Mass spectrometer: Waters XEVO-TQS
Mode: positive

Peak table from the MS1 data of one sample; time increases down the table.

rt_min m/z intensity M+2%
5.69 143.992 5.1e6 -
5.69 234.410 4.8e6 -
5.69 223.140 3.8e6 -
5.73 277.184 8.0e7 -
5.73 220.579 8.0e7 -
5.73 277.376 7.6e7 -
5.73 277.248 7.6e7 -
5.73 277.120 7.4e7 -
5.73 277.440 7.4e7 -
5.73 276.992 7.3e7 -
5.73 277.312 6.8e7 -
5.73 277.056 6.7e7 -
5.73 277.504 6.5e7 -
5.73 277.632 6.4e7 -
5.73 277.568 6.1e7 -
5.73 276.928 6.0e7 -
5.73 59.137 5.9e7 -
5.73 58.817 5.9e7 -
5.73 58.945 5.9e7 -
5.73 58.881 5.8e7 -
5.73 220.643 5.7e7 -
5.73 276.864 5.7e7 -
5.73 59.009 5.6e7 -
5.73 59.073 5.6e7 -
5.73 58.753 5.6e7 -
5.73 277.696 5.5e7 -
5.73 59.201 5.3e7 -
5.73 58.689 5.0e7 -
5.73 59.329 4.8e7 -
5.73 276.800 4.4e7 -
5.73 218.530 4.1e7 -
5.73 220.707 3.7e7 -
5.73 277.760 3.5e7 -
5.73 59.393 3.2e7 -
5.73 277.824 2.7e7 -
5.73 276.736 2.6e7 -
5.73 218.466 2.5e7 -
5.73 60.162 1.9e7 -
5.73 56.127 1.9e7 -
5.73 277.888 1.8e7 -
5.73 59.649 1.8e7 -
5.73 276.672 1.7e7 -
5.73 55.999 1.6e7 -
5.73 278.657 1.6e7 -
5.73 59.713 1.6e7 -
5.73 278.529 1.5e7 -
5.73 55.807 1.5e7 -
5.73 278.593 1.5e7 -
5.73 55.743 1.5e7 -
5.73 278.401 1.4e7 -
5.73 56.191 1.4e7 -
5.73 278.208 1.4e7 -
5.73 277.952 1.3e7 -
5.73 278.337 1.2e7 -
5.73 278.465 1.2e7 -
5.73 278.144 1.2e7 -
5.73 220.835 1.2e7 -
5.73 322.005 1.2e7 -
5.73 278.016 1.2e7 -
5.73 278.273 1.1e7 -
5.73 278.080 1.1e7 -
5.73 278.785 1.1e7 -
5.73 322.261 1.1e7 -
5.73 55.551 1.1e7 -
5.73 321.877 1.0e7 -
5.73 322.197 1.0e7 -
5.73 218.274 1.0e7 -
5.73 321.749 9.5e6 -
5.73 322.069 9.2e6 -
5.73 276.608 8.3e6 -
5.73 220.899 8.1e6 -
5.73 322.517 8.1e6 -
5.73 173.449 6.6e6 -
5.73 83.089 6.6e6 -
5.73 82.769 6.0e6 -
5.73 279.681 5.8e6 -
5.73 148.154 5.4e6 -
5.73 352.099 5.3e6 -
5.73 184.207 5.0e6 -
5.73 58.240 4.9e6 -
5.73 222.052 4.4e6 -
5.73 142.711 4.3e6 -
5.73 453.709 3.6e6 -
5.73 351.651 3.6e6 -
5.73 237.932 3.4e6 -
5.76 145.465 4.9e7 -
5.76 59.265 4.6e7 -
5.76 58.561 3.3e7 -
5.76 147.450 2.4e7 -
5.76 145.529 2.2e7 -
5.76 60.290 1.7e7 -
5.76 55.871 1.6e7 -
5.76 59.457 1.6e7 -
5.76 56.255 1.6e7 -
5.76 147.514 1.5e7 -
5.76 56.319 1.4e7 -
5.76 55.679 1.4e7 -
5.76 56.383 9.4e6 -
5.76 150.139 5.5e6 -
5.76 74.123 5.1e6 -
